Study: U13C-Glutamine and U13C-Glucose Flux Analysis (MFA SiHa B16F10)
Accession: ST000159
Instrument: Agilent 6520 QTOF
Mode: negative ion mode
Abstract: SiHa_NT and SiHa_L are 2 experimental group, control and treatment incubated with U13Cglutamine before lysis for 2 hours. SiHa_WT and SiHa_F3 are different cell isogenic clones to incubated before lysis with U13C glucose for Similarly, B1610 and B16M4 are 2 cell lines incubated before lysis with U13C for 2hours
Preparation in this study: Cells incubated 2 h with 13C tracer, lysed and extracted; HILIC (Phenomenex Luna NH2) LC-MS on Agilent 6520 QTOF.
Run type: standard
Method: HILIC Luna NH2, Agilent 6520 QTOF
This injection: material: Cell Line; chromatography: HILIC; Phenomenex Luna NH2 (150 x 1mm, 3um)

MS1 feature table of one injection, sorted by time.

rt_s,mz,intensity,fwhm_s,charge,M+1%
1220,332.013,1.4e3,16,-,-
1220,403.740,1.2e3,7,-,-
1220,304.172,1.2e3,15,-,-
1220,491.299,1.1e3,37,-,-
1221,318.155,1.8e3,49,-,-
1221,438.968,1.3e3,10,-,-
1221,277.129,1.2e3,11,-,-
1221,459.309,1.1e3,54,-,-
1223,404.235,1.4e3,19,-,-
1223,520.001,1.1e3,12,-,-
1223,465.285,9.7e2,21,-,-
1224,257.932,1.7e3,10,-,-
1224,235.115,1.2e3,47,-,-
1224,433.277,1.1e3,14,-,-
1225,295.891,1.3e3,11,-,-
1225,519.335,9.6e2,16,-,-
1226,340.981,1.1e3,6,-,-
1226,477.293,1.1e3,20,-,-
1226,313.993,9.9e2,28,-,-
1227,461.292,1.4e3,16,-,-
1227,519.995,1.0e3,18,-,-
1228,457.836,2.0e3,58,-,-
1228,361.192,1.7e3,10,-,-
1228,372.960,1.1e3,25,-,-
1228,447.273,1.1e3,19,-,-
1228,476.301,1.0e3,37,-,-
1229,330.910,1.4e3,33,-,-
1229,116.968,1.4e3,109,-,-
1229,295.896,1.3e3,46,-,-
1229,438.970,1.2e3,29,-,-
1229,383.063,1.0e3,8,-,-
1229,313.905,1.0e3,87,-,-
1230,420.234,1.1e3,20,-,-
1230,314.985,1.0e3,11,-,-
1230,260.924,9.6e2,39,-,-
1231,415.877,1.7e3,56,-,-
1231,276.885,1.6e3,22,-,-
1231,455.840,1.3e3,31,-,-
1231,209.073,1.3e3,23,-,-
1231,477.845,1.2e3,60,1,48
1232,320.168,1.2e3,60,-,-
1232,517.853,1.1e3,93,-,-
1233,551.789,1.0e3,4,-,-
1234,448.269,1.2e3,13,-,-
1235,475.308,1.8e3,17,-,-
1235,377.192,1.2e3,59,-,-
1235,607.383,1.2e3,77,-,-
1236,416.876,1.5e3,22,-,-
1236,277.125,1.5e3,33,-,-
1236,766.098,1.1e3,15,-,-
1237,256.966,2.1e3,54,-,-
1237,240.877,1.3e3,25,-,-
1237,273.016,1.3e3,19,-,-
1237,225.049,1.2e3,27,-,-
1238,356.999,1.8e3,61,-,-
1238,295.895,1.7e3,28,-,-
1239,194.941,2.2e3,17,-,-
1239,318.153,2.1e3,116,-,-
1239,413.879,1.8e3,52,-,-
1239,261.134,1.6e3,50,-,-
1239,288.919,1.3e3,13,-,-
1239,461.291,1.3e3,42,-,-
1239,340.985,1.2e3,7,-,-
1239,157.128,1.1e3,21,-,-
1240,449.291,1.4e3,28,-,-
1240,418.251,1.1e3,4,-,-
1240,404.230,1.0e3,25,-,-
1241,175.962,1.1e3,43,-,-
1242,194.910,2.1e3,20,-,-
1242,289.066,1.4e3,21,-,-
1242,313.991,1.1e3,36,-,-
1242,116.966,1.1e3,21,-,-
1243,286.917,2.3e3,97,-,-
1243,447.274,1.1e3,29,-,-
1243,489.299,1.1e3,9,-,-
1244,413.872,2.0e3,12,-,-
1244,450.940,1.1e3,9,-,-
1244,596.775,9.7e2,10,-,-
1247,630.781,1.1e3,14,-,-
1248,489.287,1.2e3,5,-,-
1248,465.286,1.1e3,47,-,-
1248,433.278,1.0e3,29,-,-
1248,353.140,1.0e3,12,-,-
1249,289.061,1.2e3,8,-,-
1249,240.877,1.1e3,7,-,-
1249,596.783,9.9e2,12,-,-
1250,235.116,1.1e3,35,-,-
1252,268.090,1.1e3,67,-,-
1253,334.150,1.7e3,80,-,-
1255,448.265,1.3e3,31,-,-
1256,291.107,1.5e3,78,-,-
1256,355.862,1.0e3,89,-,-
1256,459.313,1.0e3,11,-,-
1257,416.880,1.6e3,36,-,-
1257,304.174,1.5e3,79,-,-
1257,276.881,1.2e3,6,-,-
1258,133.011,9.7e2,14,-,-
1259,288.917,1.0e3,8,-,-
1260,256.967,1.7e3,43,-,-
1260,553.822,1.3e3,9,-,-
